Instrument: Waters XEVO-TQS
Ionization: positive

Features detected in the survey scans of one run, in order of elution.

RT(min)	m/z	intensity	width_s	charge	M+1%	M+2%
12.25	832.178	8.5e6	28	-	-	-
12.25	750.890	8.1e6	38	-	-	-
12.25	534.093	7.6e6	16	-	-	-
12.30	569.875	8.3e6	19	-	-	-
12.30	578.068	7.7e6	32	-	-	-
12.36	401.779	9.4e6	202	-	-	-
12.36	750.762	8.6e6	13	-	-	-
12.36	335.140	7.5e6	111	-	-	-
12.41	430.457	7.6e6	54	-	-	-
12.46	388.848	1.0e7	114	-	-	-
12.46	430.521	8.2e6	38	-	-	-
12.46	571.411	7.9e6	35	-	-	-
12.46	408.245	7.5e6	28	-	-	-
12.46	750.826	7.2e6	25	-	-	-
12.52	267.794	9.2e6	130	-	-	-
12.52	612.441	7.2e6	32	-	-	-
12.57	389.489	8.1e6	120	-	-	-
12.62	389.553	7.4e6	51	-	-	-
12.73	363.435	8.3e6	28	-	-	-
12.83	751.018	9.3e6	76	-	-	-
12.83	430.073	8.5e6	41	-	-	-
12.88	363.307	8.5e6	47	-	-	-
12.94	430.137	9.2e6	85	-	-	-
12.94	569.875	7.9e6	41	-	-	-
12.94	750.762	7.3e6	22	-	-	-
12.94	750.698	7.2e6	44	-	-	-
13.04	570.899	1.1e7	183	-	-	-
13.04	388.784	9.1e6	35	-	-	-
13.04	571.091	8.7e6	28	-	-	-
13.10	541.966	9.1e6	44	-	-	-
13.10	402.676	9.0e6	66	-	-	-
13.10	612.505	7.6e6	28	-	-	-
13.15	362.922	9.0e6	184	-	-	-
13.15	751.210	8.3e6	47	-	-	-
13.15	363.114	7.2e6	51	-	-	-
13.20	430.009	8.6e6	66	-	-	-
13.20	542.030	8.3e6	44	-	-	-
13.25	687.139	9.4e6	120	-	-	-
13.25	363.050	7.5e6	35	-	-	-
13.25	488.709	7.3e6	28	-	-	-
